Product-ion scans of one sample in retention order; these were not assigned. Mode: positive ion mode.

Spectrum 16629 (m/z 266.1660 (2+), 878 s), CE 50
m/z (Th)	rel_int
60.056	0.116
67.054	0.052
69.070	0.092
70.065	0.642
80.679	0.038
84.081	1.000
85.065	0.058
86.096	0.132
88.039	0.048
93.392	0.038
110.071	0.143
112.087	0.155
112.154	0.038
113.868	0.042
129.102	0.171
130.086	0.141
141.482	0.036
147.113	0.038
157.109	0.069
162.689	0.037
174.134	0.045
225.171	0.140
228.425	0.042
242.197	0.105
249.134	0.050
313.233	0.058
353.630	0.040
385.222	0.046

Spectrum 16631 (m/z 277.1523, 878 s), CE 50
m/z (Th)	rel_int
56.049	0.038
70.065	0.030
84.081	1.000
85.084	0.699
129.102	0.032
130.106	0.034
260.131	0.032

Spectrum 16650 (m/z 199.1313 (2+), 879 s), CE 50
m/z (Th)	rel_int
70.065	0.061
72.081	0.096
84.044	0.099
84.081	1.000
86.097	0.195
96.523	0.069
97.212	0.066
99.069	0.063
110.071	0.404
116.034	0.105
156.077	0.224
207.926	0.067
228.425	0.425
265.364	0.070
301.373	0.064
320.646	0.066

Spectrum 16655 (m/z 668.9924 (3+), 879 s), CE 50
m/z (Th)	rel_int
228.399	0.544
228.430	1.000
283.352	0.283
291.364	0.300
398.529	0.299
647.658	0.545
648.000	0.358
648.324	0.492
666.743	0.293
778.088	0.266
972.063	0.295
1216.245	0.293
1480.894	0.304
1870.668	0.288

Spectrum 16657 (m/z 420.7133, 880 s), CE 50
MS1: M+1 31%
m/z (Th)	rel_int
70.065	1.000
72.081	0.477
151.963	0.368
173.129	0.573
241.994	0.442

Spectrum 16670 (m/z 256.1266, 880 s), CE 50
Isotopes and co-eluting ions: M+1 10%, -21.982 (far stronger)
m/z (Th)	rel_int
50.925	0.368
84.080	0.698
84.118	0.431
85.084	0.378
93.990	0.407
128.031	0.816
211.144	1.000
256.128	0.614

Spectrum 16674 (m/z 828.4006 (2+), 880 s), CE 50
m/z (Th)	rel_int
155.160	0.122
171.077	0.343
211.314	0.123
228.410	1.000
306.423	0.126
360.657	0.154
388.219	0.338
502.357	0.133
743.826	0.118
776.815	0.130
828.407	0.163
1240.579	0.168

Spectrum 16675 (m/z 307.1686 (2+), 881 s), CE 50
m/z (Th)	rel_int
84.081	0.639
85.988	0.250
89.436	0.229
90.291	0.301
110.071	0.409
228.426	1.000

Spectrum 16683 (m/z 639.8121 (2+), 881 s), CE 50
m/z (Th)	rel_int
143.082	0.272
152.201	0.229
160.422	0.242
171.076	0.292
174.674	0.241
228.431	0.444
302.640	0.243
318.009	0.217
582.297	0.507
631.303	0.465
639.815	1.000
683.347	0.434
1145.587	0.295

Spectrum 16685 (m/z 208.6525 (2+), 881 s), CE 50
m/z (Th)	rel_int
60.044	0.275
70.065	0.948
79.999	0.107
84.044	0.168
84.081	0.697
86.096	0.153
112.087	0.131
141.069	0.088
155.659	0.102
228.417	1.000
281.519	0.106
295.292	0.103

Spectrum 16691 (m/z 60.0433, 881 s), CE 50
m/z (Th)	rel_int
42.034	0.197
43.018	0.330
54.513	0.020
60.044	1.000

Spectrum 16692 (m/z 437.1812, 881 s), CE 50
m/z (Th)	rel_int
70.065	1.000
79.110	0.228
329.883	0.292
374.022	0.272

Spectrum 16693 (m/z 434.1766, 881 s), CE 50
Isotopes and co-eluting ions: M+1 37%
m/z (Th)	rel_int
75.879	0.502
84.081	1.000
85.976	0.417
110.097	0.495
279.945	0.481

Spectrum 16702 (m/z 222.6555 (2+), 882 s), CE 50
m/z (Th)	rel_int
50.127	0.145
60.056	0.334
69.288	0.140
70.065	1.000
86.097	0.220
123.458	0.116
127.860	0.126
228.428	0.635
270.720	0.161
288.201	0.214
331.253	0.118
432.048	0.129

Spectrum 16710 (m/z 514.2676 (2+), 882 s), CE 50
m/z (Th)	rel_int
143.118	0.299
227.542	0.291
228.391	0.505
228.405	1.000
228.438	0.491
228.454	0.430
281.943	0.277
514.266	0.359

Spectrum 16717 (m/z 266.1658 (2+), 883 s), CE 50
m/z (Th)	rel_int
60.056	0.090
69.070	0.085
70.065	0.550
74.134	0.034
76.945	0.030
84.081	1.000
86.096	0.071
88.039	0.055
110.071	0.187
112.087	0.182
115.087	0.039
121.084	0.038
129.103	0.126
130.086	0.167
138.128	0.046
147.113	0.056
157.108	0.098
174.135	0.063
183.149	0.056
225.170	0.099
228.410	0.322
228.440	0.043
231.125	0.034
241.299	0.036
242.197	0.076
249.136	0.038
313.232	0.036
430.856	0.031

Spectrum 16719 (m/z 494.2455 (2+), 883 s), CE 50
m/z (Th)	rel_int
121.403	0.190
129.102	1.000
145.061	0.282
153.870	0.201
158.094	0.196
173.055	0.421
175.119	0.373
180.014	0.192
228.408	0.411
228.433	0.221
331.209	0.398
372.706	0.324
446.236	0.339
500.389	0.203
744.403	0.377

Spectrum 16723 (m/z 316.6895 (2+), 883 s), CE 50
m/z (Th)	rel_int
70.065	0.139
72.081	0.056
74.060	0.162
84.081	1.000
86.097	0.132
115.086	0.065
121.233	0.045
129.102	0.112
130.086	0.139
162.590	0.049
181.012	0.044
228.415	0.159
241.130	0.144
258.156	0.058
456.609	0.048
468.759	0.055
520.585	0.049

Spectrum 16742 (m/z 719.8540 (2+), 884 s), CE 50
m/z (Th)	rel_int
171.076	0.240
188.681	0.102
228.397	0.153
228.429	0.550
634.801	0.215
635.300	0.100
719.854	1.000
1345.518	0.127

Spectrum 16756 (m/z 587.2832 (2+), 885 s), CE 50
m/z (Th)	rel_int
164.650	0.057
228.394	0.079
228.425	1.000
303.179	0.108
566.707	0.060
692.479	0.063

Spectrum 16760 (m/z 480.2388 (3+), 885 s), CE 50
m/z (Th)	rel_int
228.403	0.855
228.431	1.000
355.154	0.413
501.246	0.531
501.750	0.449
549.769	0.569
578.280	0.481
645.191	0.402
785.519	0.442
1083.156	0.483
1294.014	0.433

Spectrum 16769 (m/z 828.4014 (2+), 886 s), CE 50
m/z (Th)	rel_int
171.076	1.000
200.034	0.195
218.152	0.229
228.406	0.370
228.431	0.225
242.114	0.229
268.753	0.197
275.170	0.257
300.119	0.240
388.219	0.562
484.815	0.175
526.951	0.248
652.925	0.195
1240.594	0.605
1241.590	0.301

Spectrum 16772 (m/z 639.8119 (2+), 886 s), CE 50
m/z (Th)	rel_int
143.448	0.215
158.831	0.200
187.552	0.188
228.400	0.598
228.432	1.000
544.596	0.194
567.634	0.196
639.811	0.392
1149.837	0.220

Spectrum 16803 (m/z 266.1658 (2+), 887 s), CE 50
m/z (Th)	rel_int
60.056	0.080
61.226	0.046
65.719	0.043
67.448	0.056
68.710	0.044
69.070	0.049
70.065	0.486
72.006	0.044
84.081	1.000
86.096	0.076
94.777	0.048
96.119	0.046
110.071	0.291
112.087	0.175
125.485	0.056
129.102	0.171
130.086	0.125
157.109	0.104
174.135	0.051
225.171	0.069
228.422	0.089
231.124	0.102
242.197	0.084
249.135	0.105
313.233	0.074

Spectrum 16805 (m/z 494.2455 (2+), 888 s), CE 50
m/z (Th)	rel_int
129.103	0.365
135.005	0.156
150.852	0.173
151.105	0.157
173.056	0.196
175.120	0.249
178.855	0.168
228.404	1.000
228.436	0.524
331.210	0.237
478.259	0.157

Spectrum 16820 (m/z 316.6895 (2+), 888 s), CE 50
m/z (Th)	rel_int
70.029	0.044
70.065	0.249
72.081	0.068
74.060	0.146
84.045	0.047
84.081	1.000
86.096	0.165
92.786	0.029
94.764	0.033
95.060	0.035
112.087	0.086
115.087	0.042
125.901	0.031
129.102	0.168
130.086	0.146
138.066	0.060
147.114	0.069
197.104	0.048
199.107	0.032
214.130	0.033
223.119	0.060
225.170	0.053
228.416	0.138
241.130	0.190
258.157	0.145
486.262	0.054

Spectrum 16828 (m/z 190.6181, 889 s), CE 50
m/z (Th)	rel_int
55.131	0.100
84.080	1.000
86.096	0.296
110.071	0.437
138.729	0.103

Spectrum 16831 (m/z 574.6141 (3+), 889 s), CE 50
m/z (Th)	rel_int
228.402	1.000
228.430	0.861
599.302	0.642
645.294	0.467

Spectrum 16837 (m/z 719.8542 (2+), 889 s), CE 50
m/z (Th)	rel_int
171.077	0.230
175.119	0.073
228.405	0.100
228.991	0.063
541.256	0.207
626.288	0.164
634.804	0.404
635.310	0.107
719.853	1.000
984.443	0.113

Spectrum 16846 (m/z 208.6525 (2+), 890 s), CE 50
m/z (Th)	rel_int
56.318	0.061
57.802	0.065
60.056	0.064
60.689	0.062
62.657	0.060
69.070	0.090
70.065	0.548
84.044	0.139
84.081	1.000
86.096	0.191
124.185	0.085
175.119	0.106
181.097	0.102
228.412	0.736
288.203	0.105

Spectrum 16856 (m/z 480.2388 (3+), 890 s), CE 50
m/z (Th)	rel_int
171.077	0.070
187.792	0.033
228.417	1.000
501.241	0.064
501.744	0.080
502.247	0.049
578.282	0.065
578.782	0.065
634.804	0.061
635.312	0.047

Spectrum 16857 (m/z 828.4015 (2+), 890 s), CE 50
m/z (Th)	rel_int
171.077	1.000
206.927	0.246
228.420	0.844
300.122	0.253
345.798	0.250
388.221	0.726
1240.607	0.720
1241.602	0.349

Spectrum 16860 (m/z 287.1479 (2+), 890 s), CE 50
m/z (Th)	rel_int
70.029	0.112
70.065	0.683
74.060	0.625
83.060	0.107
84.081	0.290
86.097	0.101
110.071	0.812
112.087	0.154
116.034	0.294
120.081	0.604
122.071	0.218
122.740	0.081
145.061	0.157
155.144	0.085
185.104	0.309
195.086	0.112
215.674	0.089
226.641	0.088
228.417	1.000
232.140	0.088
235.118	0.094
264.454	0.086
273.399	0.089
379.210	0.160
435.564	0.083
446.216	0.078

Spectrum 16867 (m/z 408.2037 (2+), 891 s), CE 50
m/z (Th)	rel_int
120.991	0.464
164.378	0.520
215.310	0.481
228.401	0.857
228.432	1.000
228.453	0.523
251.556	0.482
277.674	0.457
306.905	0.476

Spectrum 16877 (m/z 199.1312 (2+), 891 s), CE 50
m/z (Th)	rel_int
58.845	0.100
69.070	0.103
70.065	0.191
72.081	0.142
84.081	1.000
84.086	0.128
86.096	0.612
86.369	0.121
86.987	0.104
110.072	0.480
111.074	0.144
116.035	0.139
339.797	0.142

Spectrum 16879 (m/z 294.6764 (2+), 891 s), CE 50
m/z (Th)	rel_int
70.065	0.187
81.605	0.081
84.081	1.000
86.096	0.170
88.661	0.073
94.213	0.085
94.281	0.076
104.843	0.071
115.087	0.093
129.103	0.124
130.086	0.137
163.285	0.078
175.268	0.076
197.104	0.255
214.129	0.115
228.402	0.344
228.434	0.254
258.248	0.085
317.439	0.081
548.677	0.101

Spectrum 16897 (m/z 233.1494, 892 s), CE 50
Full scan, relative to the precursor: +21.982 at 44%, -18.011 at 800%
m/z (Th)	rel_int
56.049	0.105
74.060	0.409
84.081	1.000
86.096	0.231

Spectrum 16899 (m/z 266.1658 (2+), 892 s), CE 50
m/z (Th)	rel_int
70.065	0.149
84.081	0.521
86.096	0.048
93.226	0.042
110.071	0.193
121.084	0.053
126.220	0.047
129.102	0.075
165.425	0.046
192.142	0.052
199.921	0.043
228.418	1.000
231.123	0.046
290.147	0.046
372.687	0.047
502.147	0.047

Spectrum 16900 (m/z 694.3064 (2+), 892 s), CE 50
m/z (Th)	rel_int
182.825	0.055
191.183	0.051
228.417	1.000
272.084	0.049
428.577	0.050

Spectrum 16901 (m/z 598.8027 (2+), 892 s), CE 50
m/z (Th)	rel_int
127.086	0.135
177.225	0.145
192.075	0.125
224.118	0.140
228.417	1.000
276.407	0.132
324.012	0.142
482.831	0.153
598.806	0.192

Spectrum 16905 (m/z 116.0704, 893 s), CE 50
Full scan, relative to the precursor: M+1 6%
m/z (Th)	rel_int
70.065	1.000
116.070	0.214

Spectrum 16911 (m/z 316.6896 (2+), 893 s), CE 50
m/z (Th)	rel_int
69.070	0.064
70.065	0.226
74.060	0.252
84.081	1.000
86.096	0.220
99.005	0.067
129.102	0.157
130.086	0.186
146.727	0.066
150.000	0.056
228.429	0.112
241.130	0.196
258.156	0.128
306.481	0.059
322.499	0.061

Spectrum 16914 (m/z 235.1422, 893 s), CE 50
m/z (Th)	rel_int
56.049	0.044
84.081	1.000
85.084	0.968
110.071	0.033
129.102	0.038
130.106	0.056

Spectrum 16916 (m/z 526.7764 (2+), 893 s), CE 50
m/z (Th)	rel_int
110.071	0.236
228.402	1.000
228.435	0.734
289.491	0.276
372.220	0.225
724.383	0.310
738.119	0.302
772.882	0.264
805.163	0.248

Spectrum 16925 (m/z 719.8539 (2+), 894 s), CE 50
m/z (Th)	rel_int
171.077	0.154
207.374	0.056
228.096	0.061
228.415	0.239
344.220	0.069
541.255	0.224
541.766	0.083
549.776	0.135
626.286	0.125
634.810	0.325
635.304	0.089
687.357	0.061
719.853	1.000
779.420	0.070
984.458	0.143
1128.745	0.068
1204.156	0.073

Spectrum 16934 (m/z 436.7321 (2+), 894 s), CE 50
m/z (Th)	rel_int
101.071	0.120
105.882	0.089
129.102	0.234
228.399	0.600
228.432	1.000
232.194	0.094
239.057	0.096
242.610	0.089
245.486	0.097
331.209	0.183
372.703	0.112
446.238	0.179

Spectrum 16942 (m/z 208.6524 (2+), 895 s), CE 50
m/z (Th)	rel_int
56.049	0.070
57.206	0.039
57.860	0.039
60.056	0.096
62.166	0.038
64.957	0.046
67.054	0.046
69.070	0.070
70.065	0.403
84.044	0.068
84.081	1.000
86.096	0.184
112.087	0.046
175.119	0.146
187.441	0.044
228.423	0.606
288.205	0.135
340.555	0.041
404.161	0.048

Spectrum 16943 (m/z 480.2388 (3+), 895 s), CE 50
m/z (Th)	rel_int
228.409	1.000
390.361	0.334
483.202	0.338
501.246	0.714
549.772	0.321
578.280	0.946
634.800	0.584
986.289	0.381
1302.157	0.391

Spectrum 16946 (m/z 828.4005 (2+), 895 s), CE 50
m/z (Th)	rel_int
150.987	0.250
171.076	0.613
228.401	0.850
228.433	1.000
284.887	0.242
320.073	0.260
423.277	0.260
800.900	0.282

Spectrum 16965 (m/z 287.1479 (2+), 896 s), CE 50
m/z (Th)	rel_int
70.065	0.482
74.060	0.330
76.656	0.129
84.081	0.680
110.072	0.310
116.034	0.166
120.081	0.325
136.421	0.143
202.228	0.152
228.401	0.946
228.433	1.000
277.813	0.159
300.222	0.131
564.003	0.166

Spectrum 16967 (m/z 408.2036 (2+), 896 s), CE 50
m/z (Th)	rel_int
122.252	0.131
147.112	0.154
219.655	0.135
228.397	0.248
228.428	1.000
321.066	0.122
572.248	0.178
575.988	0.138

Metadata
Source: Escherichia coli
MS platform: Thermo Orbitrap Exploris 240
Run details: material: culture supernatant; strain: clinical isolate; time: 0 h; dose: 4x MIC
Study: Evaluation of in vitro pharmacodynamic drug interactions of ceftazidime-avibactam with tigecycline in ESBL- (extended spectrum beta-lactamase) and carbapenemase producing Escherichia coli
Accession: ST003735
